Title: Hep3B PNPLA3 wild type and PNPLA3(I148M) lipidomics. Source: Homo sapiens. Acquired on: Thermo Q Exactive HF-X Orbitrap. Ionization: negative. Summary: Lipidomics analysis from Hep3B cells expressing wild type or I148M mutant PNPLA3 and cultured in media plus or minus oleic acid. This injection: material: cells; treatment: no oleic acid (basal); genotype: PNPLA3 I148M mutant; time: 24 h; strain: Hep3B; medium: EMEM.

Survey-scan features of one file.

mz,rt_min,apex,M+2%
758.5796,11.76,1.2e5,-
795.5913,11.76,1.1e5,-
207.1491,11.76,7.3e4,-
1543.1659,11.77,3.0e5,-
823.5506,11.77,1.9e5,-
801.6158,11.77,1.9e5,-
933.5798,11.77,1.6e5,-
927.5624,11.77,1.4e5,-
770.5639,11.77,1.2e5,-
804.2101,11.77,1.1e5,-
798.0353,11.77,9.6e4,-
805.2259,11.77,7.9e4,-
792.0698,11.77,6.9e4,-
892.6087,11.77,6.4e4,-
1612.1548,11.78,2.3e5,44
958.5340,11.78,1.2e5,-
676.4926,11.78,1.1e5,-
964.5519,11.78,9.8e4,-
829.0087,11.78,9.8e4,-
207.1441,11.78,7.3e4,-
790.4755,11.80,1.5e5,-
1611.1472,11.80,1.2e5,-
829.6718,11.80,1.2e5,-
790.1595,11.80,1.1e5,-
821.6672,11.80,1.1e5,-
784.1212,11.80,1.1e5,-
862.5962,11.80,1.1e5,-
797.0799,11.80,1.1e5,-
835.5738,11.80,1.1e5,-
828.1447,11.80,1.0e5,-
760.5500,11.80,8.9e4,-
829.0299,11.80,7.1e4,-
920.5646,11.81,1.8e5,-
650.4982,11.81,1.8e5,-
1545.1718,11.81,1.4e5,-
926.5364,11.81,1.2e5,-
790.9648,11.81,1.0e5,-
1574.1318,11.83,2.7e5,51
863.5585,11.83,1.9e5,-
1536.1130,11.83,1.9e5,-
899.5674,11.83,1.4e5,-
789.5374,11.83,1.3e5,-
1636.1494,11.83,1.3e5,-
1598.1365,11.83,1.2e5,-
807.5510,11.83,7.3e4,-
959.5379,11.83,6.9e4,-
1539.1331,11.83,6.6e4,-
1600.1494,11.84,1.3e5,-
818.5467,11.84,6.9e4,-
1606.1859,11.84,6.8e4,-
731.5417,11.86,3.3e5,-
708.5460,11.86,2.4e5,-
921.5683,11.86,1.3e5,-
1562.1309,11.86,1.2e5,-
920.5176,11.86,1.2e5,-
780.5342,11.86,1.1e5,-
790.9822,11.86,7.7e4,-
843.5361,11.86,7.6e4,-
922.5791,11.87,2.4e5,-
810.5662,11.87,1.7e5,-
1100.2733,11.87,1.3e5,74
1099.2726,11.87,9.8e4,-
249.9778,11.89,3.4e5,-
1638.1646,11.89,8.9e4,-
1525.1035,11.89,8.4e4,-
1599.1384,11.89,7.4e4,-
1548.1077,11.90,2.1e5,-
214.1346,11.90,1.6e5,-
203.0597,11.90,6.7e4,-
242.1758,11.90,5.9e4,-
809.5148,11.91,2.0e5,-
819.5865,11.91,1.8e5,-
1517.1293,11.91,1.3e5,79
1486.0844,11.91,1.2e5,-
876.5710,11.91,1.2e5,-
764.9265,11.91,1.1e5,-
226.9653,11.91,6.1e4,-
239.0923,11.91,5.5e4,-
849.5490,11.93,2.7e5,-
1506.0542,11.93,2.0e5,32
770.7208,11.93,1.7e5,-
756.5557,11.93,1.5e5,-
425.4001,11.93,1.5e5,-
758.4014,11.93,1.4e5,-
1223.7628,11.93,1.2e5,-
1538.1173,11.93,1.1e5,-
852.6250,11.93,9.8e4,-
853.5332,11.93,7.8e4,-
681.6147,11.93,6.4e4,-
1510.0842,11.94,3.1e5,54
1530.0530,11.94,2.9e5,73
900.4988,11.94,2.7e5,-
894.4818,11.94,2.1e5,-
1573.1072,11.94,1.0e5,-
297.1530,11.94,8.0e4,-
962.4691,11.94,7.9e4,-
937.5829,11.94,7.1e4,-
955.5531,11.96,2.5e5,-
214.4070,11.96,2.1e5,-
764.1414,11.96,1.6e5,-
